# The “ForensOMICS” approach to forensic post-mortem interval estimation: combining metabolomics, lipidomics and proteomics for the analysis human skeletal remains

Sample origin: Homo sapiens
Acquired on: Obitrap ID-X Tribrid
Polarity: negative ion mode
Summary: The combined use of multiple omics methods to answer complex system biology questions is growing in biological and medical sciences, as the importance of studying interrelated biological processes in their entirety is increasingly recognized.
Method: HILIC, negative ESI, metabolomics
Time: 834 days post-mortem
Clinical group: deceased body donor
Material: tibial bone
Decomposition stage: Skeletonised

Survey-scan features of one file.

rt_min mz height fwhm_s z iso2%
2.12 820.453 2.9e4 10 - -
2.13 374.268 4.0e4 6 - -
2.13 815.438 3.4e4 9 - -
2.13 608.290 3.1e4 10 - -
2.13 465.263 3.1e4 6 - -
2.14 556.347 1.5e5 12 1 -
2.14 673.578 6.8e4 12 - -
2.14 509.331 5.0e4 12 - -
2.14 630.519 4.1e4 11 - -
2.14 433.294 3.5e4 6 - -
2.14 356.157 3.5e4 8 - -
2.14 765.435 2.9e4 8 - -
2.15 517.301 1.6e5 5 1 -
2.15 411.252 1.0e5 6 1 -
2.15 547.279 5.5e4 4 - -
2.15 526.355 5.4e4 13 - -
2.15 912.656 5.2e4 13 1 -
2.15 611.400 4.5e4 6 - -
2.15 713.471 4.4e4 6 - -
2.15 481.351 4.4e4 6 - -
2.15 769.531 4.3e4 6 1 -
2.15 479.281 4.1e4 8 - -
2.15 534.321 4.0e4 6 - -
2.15 509.288 3.7e4 7 - -
2.15 798.571 3.0e4 8 - -
2.15 404.278 3.0e4 5 - -
2.15 771.562 2.8e4 5 - -
2.15 471.295 1.2e5 5 1 -
2.15 681.001 1.1e5 5 - -
2.15 538.315 1.1e5 6 1 -
2.15 565.189 1.0e5 14 - -
2.15 633.177 7.8e4 7 - -
2.15 701.164 5.7e4 5 - -
2.15 478.294 5.5e4 6 1 -
2.15 495.046 4.4e4 6 - -
2.15 487.194 4.3e4 14 - -
2.15 878.519 3.9e4 6 1 -
2.15 417.284 3.3e4 7 - -
2.15 662.991 2.8e4 5 - -
2.15 871.613 2.8e4 11 - -
